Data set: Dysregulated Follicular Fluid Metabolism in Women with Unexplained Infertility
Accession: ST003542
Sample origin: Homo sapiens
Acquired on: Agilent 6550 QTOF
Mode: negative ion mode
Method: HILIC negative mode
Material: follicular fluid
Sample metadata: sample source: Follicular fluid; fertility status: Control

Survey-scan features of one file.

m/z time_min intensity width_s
296.9994 11.67 3.3e2 18
323.0319 11.71 8.4e2 19
198.9985 11.71 6.9e2 37
234.9917 11.71 6.7e2 20
333.0125 11.71 3.4e2 10
154.9918 11.72 1.1e3 76
504.3076 11.72 9.0e2 40
242.9851 11.72 5.2e2 5
231.0058 11.72 4.9e2 19
612.3304 11.72 4.8e2 28
298.9964 11.72 4.8e2 9
183.0303 11.74 4.5e2 20
122.0244 11.74 4.4e2 26
312.8788 11.74 3.9e2 16
147.0089 11.76 6.9e2 15
166.9919 11.76 6.1e2 35
208.9855 11.76 5.7e2 12
161.8411 11.76 5.4e2 22
258.9984 11.81 1.0e3 61
121.0291 11.81 6.7e2 45
307.0040 11.81 6.0e2 23
146.9839 11.81 5.2e2 14
528.3094 11.81 4.3e2 22
238.0511 11.81 3.6e2 16
217.0099 11.81 3.5e2 14
259.8744 11.81 3.1e2 12
190.9942 11.83 9.3e2 18
181.0108 11.83 8.3e2 38
214.9945 11.83 7.9e2 16
159.0102 11.83 6.0e2 33
149.0054 11.83 5.0e2 13
305.0124 11.83 3.5e2 12
351.0052 11.83 3.2e2 11
100.0124 11.83 3.0e2 9
247.0251 11.84 8.3e2 31
257.0027 11.84 6.0e2 39
252.9922 11.84 5.3e2 20
130.0506 11.84 4.4e2 44
554.3010 11.84 3.7e2 22
237.9913 11.84 3.3e2 8
260.9953 11.84 3.1e2 12
224.9972 11.86 6.5e2 11
347.2225 11.86 5.9e2 49
257.1759 11.86 4.9e2 33
203.7992 11.90 5.6e2 68
589.3333 11.90 5.3e2 39
235.9881 11.90 5.0e2 32
321.0222 11.90 4.5e2 11
154.9662 11.90 3.9e2 16
257.0694 11.90 3.7e2 23
389.0750 11.90 2.8e2 10
137.0247 11.92 6.2e2 43
254.0447 11.92 5.0e2 11
233.0668 11.93 6.3e2 38
173.0054 11.93 6.0e2 21
654.2728 11.93 2.9e2 11
254.9872 11.95 6.7e2 25
231.9304 11.95 4.3e2 15
276.9918 12.00 1.0e3 81
196.9907 12.00 7.4e2 16
281.0006 12.00 6.9e2 9
344.9989 12.00 5.0e2 15
209.0021 12.02 5.3e2 18
182.9927 12.02 5.1e2 10
198.9962 12.03 8.7e2 20
242.9888 12.03 8.5e2 37
127.0022 12.03 6.9e2 84
176.0430 12.03 4.3e2 5
592.2985 12.03 4.1e2 29
144.0447 12.03 3.2e2 17
237.0906 12.05 5.2e2 23
285.0397 12.05 5.0e2 45
532.2980 12.05 4.8e2 43
123.0058 12.05 4.7e2 6
138.9978 12.05 4.1e2 10
212.9967 12.09 9.2e2 69
234.9881 12.09 8.9e2 53
113.0239 12.09 7.5e2 73
163.8393 12.09 5.7e2 77
301.0119 12.09 5.4e2 15
259.8779 12.09 4.7e2 14
323.0137 12.09 4.2e2 11
316.9965 12.09 3.8e2 24
249.0012 12.11 8.6e2 13
186.9976 12.11 8.6e2 30
277.0830 12.11 6.5e2 18
291.0074 12.12 1.0e3 56
261.0879 12.12 7.7e2 41
170.0170 12.12 6.8e2 18
299.0018 12.12 5.1e2 22
258.8202 12.12 3.6e2 9
187.9422 12.12 3.6e2 8
284.9986 12.14 6.0e2 14
234.0052 12.14 5.0e2 18
129.0179 12.14 4.0e2 18
341.0058 12.14 3.4e2 24
190.9980 12.19 1.1e3 48
343.9942 12.19 9.0e2 72
224.9971 12.19 8.9e2 40
216.0884 12.19 5.7e2 18
166.9952 12.19 5.7e2 30
281.2488 12.19 5.6e2 28
185.0031 12.19 5.5e2 14
232.9814 12.19 4.2e2 12
178.9942 12.21 8.3e2 73
206.9915 12.21 6.5e2 16
196.9856 12.21 6.2e2 25
137.0227 12.21 6.1e2 50
333.0088 12.21 5.1e2 20
135.8945 12.21 4.6e2 24
231.9303 12.21 4.1e2 25
147.0083 12.25 9.2e2 67
122.8933 12.25 6.8e2 63
293.8562 12.25 3.9e2 27
633.0807 12.25 3.5e2 12
202.9942 12.29 7.3e2 76
257.8788 12.29 6.8e2 20
188.9975 12.29 6.1e2 44
244.9847 12.29 5.2e2 16
170.9881 12.30 1.1e3 36
159.0096 12.30 9.2e2 72
120.9903 12.30 7.8e2 17
600.2842 12.30 4.6e2 52
139.0014 12.30 4.1e2 16
122.0245 12.30 4.1e2 39
273.1088 12.30 4.0e2 17
187.9398 12.30 3.3e2 14
176.9953 12.32 8.2e2 14
246.9955 12.32 7.3e2 7
298.9962 12.32 6.8e2 29
256.9967 12.32 6.0e2 11
171.0181 12.32 5.6e2 32
263.0139 12.32 4.9e2 12
127.0391 12.34 1.1e3 28
182.9881 12.34 1.1e3 37
353.0710 12.34 7.8e2 64
309.2058 12.34 7.1e2 53
321.0200 12.34 6.5e2 12
166.9918 12.34 5.8e2 29
211.0005 12.34 4.0e2 35
497.2733 12.34 2.8e2 14
506.3240 12.39 8.9e2 25
282.0397 12.39 8.8e2 114
590.3442 12.39 5.4e2 29
259.8765 12.39 5.3e2 21
286.9956 12.41 6.2e2 41
173.0036 12.41 6.1e2 31
464.3027 12.41 6.0e2 36
202.9913 12.41 5.0e2 7
247.0259 12.42 1.1e3 28
233.0655 12.42 6.6e2 50
281.0013 12.42 6.3e2 32
103.9194 12.42 4.3e2 15
608.2700 12.42 4.2e2 25
212.9991 12.46 7.4e2 27
154.9899 12.46 6.3e2 7
318.9997 12.46 6.1e2 35
273.0158 12.46 4.3e2 18
317.0957 12.46 3.6e2 22
235.9881 12.49 5.4e2 6
315.0133 12.49 5.2e2 12
306.9983 12.49 5.0e2 14
267.0704 12.49 4.8e2 11
176.0418 12.49 4.7e2 7
203.7957 12.49 4.4e2 22
120.9897 12.51 7.9e2 88
222.9920 12.51 4.5e2 12
165.0190 12.51 4.2e2 9
266.9893 12.51 4.0e2 19
453.3205 12.51 3.9e2 18
328.9963 12.51 3.1e2 9
186.9990 12.53 6.1e2 14
289.0118 12.53 5.5e2 52
273.0020 12.53 5.1e2 25
137.0027 12.53 4.7e2 11
229.0086 12.53 4.1e2 24
312.8813 12.53 2.9e2 20
281.2486 12.57 8.8e2 33
154.9940 12.57 7.2e2 23
176.9982 12.57 6.7e2 31
257.8762 12.57 6.5e2 22
176.0454 12.57 5.4e2 12
301.0059 12.57 5.3e2 12
109.0273 12.57 4.3e2 26
161.0037 12.61 8.9e2 16
238.9925 12.61 4.6e2 35
161.8417 12.61 4.1e2 34
285.2074 12.61 3.3e2 16
257.8787 12.64 7.8e2 97
256.8224 12.64 4.5e2 15
595.2891 12.64 4.3e2 82
539.2498 12.64 4.1e2 18
235.8499 12.64 4.0e2 48
635.0572 12.64 3.9e2 19
208.9848 12.66 8.8e2 37
308.9976 12.66 7.9e2 85
307.0038 12.66 5.2e2 17
237.8481 12.66 3.8e2 29
261.8124 12.66 2.8e2 10
361.0117 12.66 2.5e2 20
